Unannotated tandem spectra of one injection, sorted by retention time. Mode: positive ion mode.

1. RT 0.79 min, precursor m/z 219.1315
above 30% of base peak: 132.103 141.096 162.073 167.069 173.127 176.115 186.079 190.956 201.185 207.946 219.130 | 10-30%: 102.050 131.068

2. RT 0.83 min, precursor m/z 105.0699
above 30% of base peak: 103.055 105.069

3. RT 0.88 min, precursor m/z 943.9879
above 30% of base peak: 237.083 316.906 676.124 944.000 | 10-30%: 315.048 476.070 626.038 650.936 662.030 692.829 693.949 728.341 805.854 902.230

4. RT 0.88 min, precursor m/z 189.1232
above 30% of base peak: 113.962 132.100 133.106 143.115 177.108 189.121 | 10-30%: 131.891 131.980 143.980 145.103 170.027 171.099 172.953 | below 10%: 132.156

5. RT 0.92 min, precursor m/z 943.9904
above 30% of base peak: 943.987 | 10-30%: 328.145 446.054 498.506 526.842 539.921 601.972 621.892 627.462 628.004 679.177 705.106 743.982 755.423

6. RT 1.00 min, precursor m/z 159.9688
above 30% of base peak: 96.956 97.969 113.963 141.960 143.992 159.972

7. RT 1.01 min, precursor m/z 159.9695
above 30% of base peak: 97.968 97.987 100.074 100.998 105.934 106.945 113.962 118.939 119.014 131.973 143.999 159.968 | 10-30%: 147.971 151.966

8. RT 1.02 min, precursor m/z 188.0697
above 30% of base peak: 95.086 98.971 109.065 118.065 126.096 129.093 132.100 137.989 143.096 159.967 163.964 171.060 188.068 | 10-30%: 144.080

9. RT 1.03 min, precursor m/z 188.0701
above 30% of base peak: 118.064 146.059 163.941 188.073 | 10-30%: 84.960 143.115 157.084 166.010 169.046

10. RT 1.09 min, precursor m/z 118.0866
above 30% of base peak: 118.085 | 10-30%: 111.965

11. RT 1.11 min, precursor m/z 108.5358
above 30% of base peak: 98.512 | 10-30%: 90.947 97.516 | below 10%: 99.410 100.119

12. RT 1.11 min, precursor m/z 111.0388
above 30% of base peak: 74.972 87.002 88.027 96.011 99.009 106.018

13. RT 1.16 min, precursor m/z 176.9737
above 30% of base peak: 106.990 113.964 128.951 132.001 136.952 141.089 141.973 153.958 158.964 158.988 159.968 176.976 | 10-30%: 160.032 | below 10%: 101.046

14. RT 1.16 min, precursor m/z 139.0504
above 30% of base peak: 94.044 97.969 102.968 122.044

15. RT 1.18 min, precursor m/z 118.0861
above 30% of base peak: 118.086 | below 10%: 118.430 118.585

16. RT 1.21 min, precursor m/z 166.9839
above 30% of base peak: 120.079 124.088 126.031 130.966 135.009 149.963 151.094 166.980

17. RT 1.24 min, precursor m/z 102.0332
above 30% of base peak: 88.025 99.532 | 10-30%: 81.521 97.529 | below 10%: 82.432

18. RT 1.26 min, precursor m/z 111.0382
above 30% of base peak: 77.999 87.003 88.020 96.009 99.013 100.030 111.037 | below 10%: 99.994

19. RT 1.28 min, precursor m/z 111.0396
above 30% of base peak: 87.002 88.021 96.009 99.011 100.030 | below 10%: 74.900

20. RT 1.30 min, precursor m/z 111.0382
above 30% of base peak: 87.002 88.004 90.951 96.012 97.029 99.014 99.135 100.018 | below 10%: 88.017 91.937

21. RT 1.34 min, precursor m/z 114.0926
above 30% of base peak: 114.093 | 10-30%: 95.051

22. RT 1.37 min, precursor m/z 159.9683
above 30% of base peak: 102.972 120.979 131.971 136.943 141.957 142.094 159.970 | 10-30%: 97.068 97.965 116.021 130.057 141.091

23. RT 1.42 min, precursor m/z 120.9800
above 30% of base peak: 84.957 91.053 91.106 97.967 102.969 105.064

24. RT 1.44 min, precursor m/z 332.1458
above 30% of base peak: 144.089 149.059 285.118 | 10-30%: 105.032 151.073 163.072 224.038 224.944 269.123 292.870 297.217 298.122 308.051 | below 10%: 303.082

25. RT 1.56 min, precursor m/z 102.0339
above 30% of base peak: 88.018 97.027 | 10-30%: 88.036

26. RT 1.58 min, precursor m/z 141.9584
above 30% of base peak: 97.083 106.992 107.087 125.096

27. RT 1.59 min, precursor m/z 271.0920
above 30% of base peak: 95.086 114.098 183.073 183.110 186.003 212.958 217.944 224.023 229.083 229.118 244.128 253.944 | 10-30%: 188.006 223.203

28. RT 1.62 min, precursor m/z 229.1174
above 30% of base peak: 105.036 118.084 177.050 183.111 229.115 | 10-30%: 84.042 149.057 153.125 155.114 192.136 193.005 198.109 209.048 211.123

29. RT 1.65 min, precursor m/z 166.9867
above 30% of base peak: 98.957 105.033 120.981 125.984 143.996 148.974 149.061 149.078 150.017 151.090 154.968 | 10-30%: 153.056

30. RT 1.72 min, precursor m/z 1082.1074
above 30% of base peak: 137.982 144.084 145.087 157.081 161.105 162.111 369.112 633.932 816.073 905.464 915.818 917.924 | 10-30%: 949.847 1032.958

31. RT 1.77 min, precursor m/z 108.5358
above 30% of base peak: 90.952 98.511 | 10-30%: 106.836

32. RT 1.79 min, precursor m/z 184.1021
above 30% of base peak: 97.969 98.969 107.052 112.073 112.958 120.032 123.049 137.094 141.957 159.942 159.968 165.053 165.094 177.977

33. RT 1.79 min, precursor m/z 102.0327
above 30% of base peak: 79.015 88.022 98.034

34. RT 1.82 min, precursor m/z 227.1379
above 30% of base peak: 82.947 114.096 121.105 142.085 148.114 149.064 167.066 167.102 167.144 175.116 175.142 183.113 209.127 211.094

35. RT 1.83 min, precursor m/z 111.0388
above 30% of base peak: 87.001 88.025 96.007 99.014 | 10-30%: 101.905

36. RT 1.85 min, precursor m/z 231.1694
above 30% of base peak: 84.956 117.075 124.988 163.003 185.101 195.102 231.170 | 10-30%: 118.081 132.106 152.130 164.912 179.068 214.169

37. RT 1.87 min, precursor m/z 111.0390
above 30% of base peak: 87.003 88.021 96.009 97.030 99.014 100.030 108.025

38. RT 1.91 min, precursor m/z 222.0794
above 30% of base peak: 117.070 139.960 142.063 149.107 159.974 163.039 199.050 204.941

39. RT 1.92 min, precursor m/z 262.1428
above 30% of base peak: 78.104 83.021 102.058 131.068 142.070 167.105 175.084 187.116 204.071 213.094 220.086 227.164 235.994 245.095

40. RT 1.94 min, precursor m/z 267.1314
above 30% of base peak: 177.094 267.133 | 10-30%: 95.084 97.965 107.091 136.079 171.114 175.061 186.057 191.115 204.247 226.066 239.039 251.157

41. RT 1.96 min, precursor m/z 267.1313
above 30% of base peak: 267.129 | 10-30%: 107.085 108.992 157.128 179.159 182.882 196.091 197.017 206.112 244.896 249.129 251.088 251.157 251.848

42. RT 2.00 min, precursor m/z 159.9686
above 30% of base peak: 89.939 97.064 97.967 113.062 113.962 115.978 119.051 122.966 124.086 131.973 141.094 141.970 143.992 159.970

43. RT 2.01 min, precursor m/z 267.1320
above 30% of base peak: 110.074 204.102 267.130 | 10-30%: 117.090 121.042 121.084 122.035 213.115 231.055 246.024 246.804 249.117 | below 10%: 217.267

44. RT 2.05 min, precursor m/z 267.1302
above 30% of base peak: 267.134 | 10-30%: 93.039 114.053 121.046 123.076 133.972 139.044 156.071 172.088 207.095 212.120 233.163 251.187 252.072

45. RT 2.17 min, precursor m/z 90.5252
above 30% of base peak: 88.025

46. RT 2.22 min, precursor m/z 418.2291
above 30% of base peak: 86.096 106.048 144.070 145.062 152.074 187.029 211.102 226.036 241.140 285.689 299.139 300.144 317.203 372.975

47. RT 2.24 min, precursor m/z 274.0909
above 30% of base peak: 99.046 113.028 116.038 138.057 143.113 157.056 173.057 184.057 186.125 194.112 198.098 201.128 240.141 251.019

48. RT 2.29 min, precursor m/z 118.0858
above 30% of base peak: 118.086 | below 10%: 85.657

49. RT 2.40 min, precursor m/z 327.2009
above 30% of base peak: 98.061 133.087 135.114 136.074 166.050 194.081 194.946 202.063 219.140 265.146 266.069 282.088 282.940 327.198

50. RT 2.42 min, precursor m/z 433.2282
above 30% of base peak: 175.069 284.126 302.133 433.229 | 10-30%: 132.107 169.099 203.066 231.169 243.145 246.105 257.139 274.138 284.186 318.096

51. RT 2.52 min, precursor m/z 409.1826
above 30% of base peak: 134.066 195.104 196.013 250.075 409.186 | 10-30%: 89.070 114.089 120.082 170.068 207.084 225.104 263.920 278.225 292.122

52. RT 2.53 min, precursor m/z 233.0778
above 30% of base peak: 101.060 125.093 142.049 147.046 151.078 155.067 179.108 199.130 203.092 214.062 214.108 216.132 217.099 233.075

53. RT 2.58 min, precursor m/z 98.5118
above 30% of base peak: 97.029 98.509 | 10-30%: 98.890

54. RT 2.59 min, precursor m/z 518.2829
above 30% of base peak: 102.072 143.115 186.123 187.100 189.128 204.097 209.146 265.190 283.117 331.201 347.192 386.256 393.194 518.287

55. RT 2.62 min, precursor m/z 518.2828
above 30% of base peak: 129.101 169.118 171.078 181.045 186.095 219.070 283.161 319.662 357.946 378.195 458.239 463.882 481.215 518.276

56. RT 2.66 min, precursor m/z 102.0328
above 30% of base peak: 84.961 88.024 90.943 97.028 | 10-30%: 88.932

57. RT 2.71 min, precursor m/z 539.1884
above 30% of base peak: 207.112 238.118 257.133 267.150 271.050 273.126 309.120 330.106 358.123 433.245 465.138 500.184 530.663 539.185

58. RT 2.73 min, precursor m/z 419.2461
above 30% of base peak: 100.077 118.094 137.052 184.104 187.074 205.086 210.078 264.078 288.147 307.127 330.110 332.125 401.143 417.218

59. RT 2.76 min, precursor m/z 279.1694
above 30% of base peak: 83.017 86.099 127.111 135.081 149.025 164.122 169.048 175.074 190.116 193.105 207.150 215.116 255.038 263.101

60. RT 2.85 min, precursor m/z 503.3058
above 30% of base peak: 89.059 129.102 133.084 177.114 181.042 235.109 270.014 304.111 307.155 330.186 353.217 485.323 501.277 503.310

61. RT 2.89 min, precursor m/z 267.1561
above 30% of base peak: 249.117 267.160 | 10-30%: 99.043 101.060 131.088 141.122 163.001 172.083 176.043 179.105 189.092 204.105 231.104 248.894

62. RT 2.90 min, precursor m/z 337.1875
above 30% of base peak: 86.097 90.064 137.061 159.055 166.086 182.820 277.155 302.120 327.099 337.187 | 10-30%: 139.121 143.117 301.181 312.129

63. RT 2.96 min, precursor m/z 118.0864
above 30% of base peak: 118.087 | 10-30%: 116.967 117.068 117.960 118.064

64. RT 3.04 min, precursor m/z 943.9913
above 30% of base peak: 132.989 205.046 424.972 430.176 547.239 585.319 596.103 683.000 727.182 787.456 820.331 861.184 894.168 943.995

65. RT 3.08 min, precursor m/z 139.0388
above 30% of base peak: 84.960 102.970 116.972 120.023 120.980 121.028 121.956 122.035 123.062 134.119 139.040

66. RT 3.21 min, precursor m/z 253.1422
above 30% of base peak: 108.087 110.103 133.092 167.113 171.107 190.163 208.089 214.091 217.129 219.132 223.096 230.007 244.113 253.144

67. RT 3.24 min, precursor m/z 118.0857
above 30% of base peak: 118.086 | 10-30%: 79.249

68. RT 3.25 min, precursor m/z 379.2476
above 30% of base peak: 89.069 99.078 102.074 129.059 181.082 186.128 189.054 230.146 235.158 248.138 250.943 272.174 335.095 357.097

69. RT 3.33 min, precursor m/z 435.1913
above 30% of base peak: 139.050 435.192 | 10-30%: 107.048 121.039 | below 10%: 137.071 143.124 187.127 199.104 211.062 242.983 246.076 279.085 305.162 381.202

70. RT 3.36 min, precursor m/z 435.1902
above 30% of base peak: 107.052 109.065 139.062 153.088 157.089 225.110 228.070 232.129 234.074 331.017 375.306 381.240 393.218 435.195

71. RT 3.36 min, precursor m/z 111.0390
above 30% of base peak: 88.025 90.525 98.510

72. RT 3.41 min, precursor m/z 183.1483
above 30% of base peak: 97.968 128.944 139.077 141.956 148.126 156.136 159.968 183.152 | 10-30%: 113.964 177.979

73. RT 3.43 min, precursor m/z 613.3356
above 30% of base peak: 89.061 135.076 169.053 177.066 189.120 253.089 262.144 324.686 429.203 527.302 569.967 596.298 611.340 613.338

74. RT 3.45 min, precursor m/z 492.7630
above 30% of base peak: 102.056 107.044 129.101 159.118 179.108 187.111 237.076 253.159 261.137 297.154 298.148 439.240 473.164 490.170

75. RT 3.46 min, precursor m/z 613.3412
above 30% of base peak: 95.047 151.040 181.045 261.070 265.143 295.116 313.090 351.212 429.204 477.046 550.383 562.236 569.646 571.128

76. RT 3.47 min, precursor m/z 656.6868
above 30% of base peak: 181.050 186.125 187.122 199.073 219.140 251.170 301.157 334.967 387.265 606.682 608.314 653.973 654.413 656.684

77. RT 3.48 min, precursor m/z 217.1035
above 30% of base peak: 107.081 127.113 141.089 155.082 163.110 173.075 182.087 183.097 193.041 199.101 201.111 202.957 | 10-30%: 137.057 181.114

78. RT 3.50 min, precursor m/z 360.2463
above 30% of base peak: 97.062 151.097 160.134 161.060 163.076 163.115 179.107 184.121 201.126 220.933 233.166 307.188 323.229 343.213

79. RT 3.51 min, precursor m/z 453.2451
above 30% of base peak: 114.089 133.088 133.117 151.097 160.047 227.170 307.179 333.670 382.114 395.243 433.234 442.935 451.229 451.263

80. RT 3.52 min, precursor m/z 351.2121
above 30% of base peak: 129.089 141.084 153.034 209.111 235.097 243.120 256.016 291.175 292.197 306.139 331.155 331.270 333.211 338.210

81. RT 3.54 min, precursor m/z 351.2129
above 30% of base peak: 99.040 145.065 151.110 168.116 183.175 186.136 203.135 222.126 251.101 262.108 277.072 293.132 333.216 351.215

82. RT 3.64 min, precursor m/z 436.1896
above 30% of base peak: 107.053 121.039 125.062 135.106 182.055 203.132 207.029 238.115 239.150 299.177 315.150 320.113 343.675 401.117

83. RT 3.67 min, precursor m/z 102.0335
above 30% of base peak: 88.021 89.027 97.025 | 10-30%: 97.040

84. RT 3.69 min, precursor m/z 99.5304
above 30% of base peak: 88.021 97.032 97.988

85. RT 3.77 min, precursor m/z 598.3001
above 30% of base peak: 161.060 184.075 203.070 243.083 307.175 315.111 424.767 559.035 584.969 598.297 | 10-30%: 189.139 295.164 333.180 543.252

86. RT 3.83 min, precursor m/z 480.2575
above 30% of base peak: 141.091 147.083 199.124 215.136 243.142 263.178 281.158 283.166 313.184 428.249 433.101 433.130 455.126 465.246

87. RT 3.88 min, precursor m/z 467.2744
above 30% of base peak: 176.115 310.043 467.272 | 10-30%: 125.058 137.020 167.102 192.112 203.107 259.201 317.179 323.126 353.260 441.147 465.255

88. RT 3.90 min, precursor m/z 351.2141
above 30% of base peak: 349.203 351.210 | 10-30%: 137.094 151.124 193.141 197.112 205.121 211.133 289.089 317.211 325.087 333.180 335.230 348.246

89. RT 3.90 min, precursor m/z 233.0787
above 30% of base peak: 163.006 197.123 213.091 217.105 233.081 | 10-30%: 111.079 121.951 169.118 | below 10%: 118.969

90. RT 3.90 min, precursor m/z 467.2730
above 30% of base peak: 140.054 245.176 415.234 431.222 449.280 450.064 451.233 465.254 467.274 | 10-30%: 129.073 153.088 309.200 420.843 459.709

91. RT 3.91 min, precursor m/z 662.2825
above 30% of base peak: 150.909 151.078 181.047 209.082 209.206 210.083 216.132 219.147 293.085 403.734 417.157 525.333 526.377 618.372

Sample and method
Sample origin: Homo sapiens
Instrument: maXis
Time: week 9
Treatment: personal products resumed
Material: skin swab, Foot
Method: C18 positive ESI, maXis Q-TOF
Clinical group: healthy
Title: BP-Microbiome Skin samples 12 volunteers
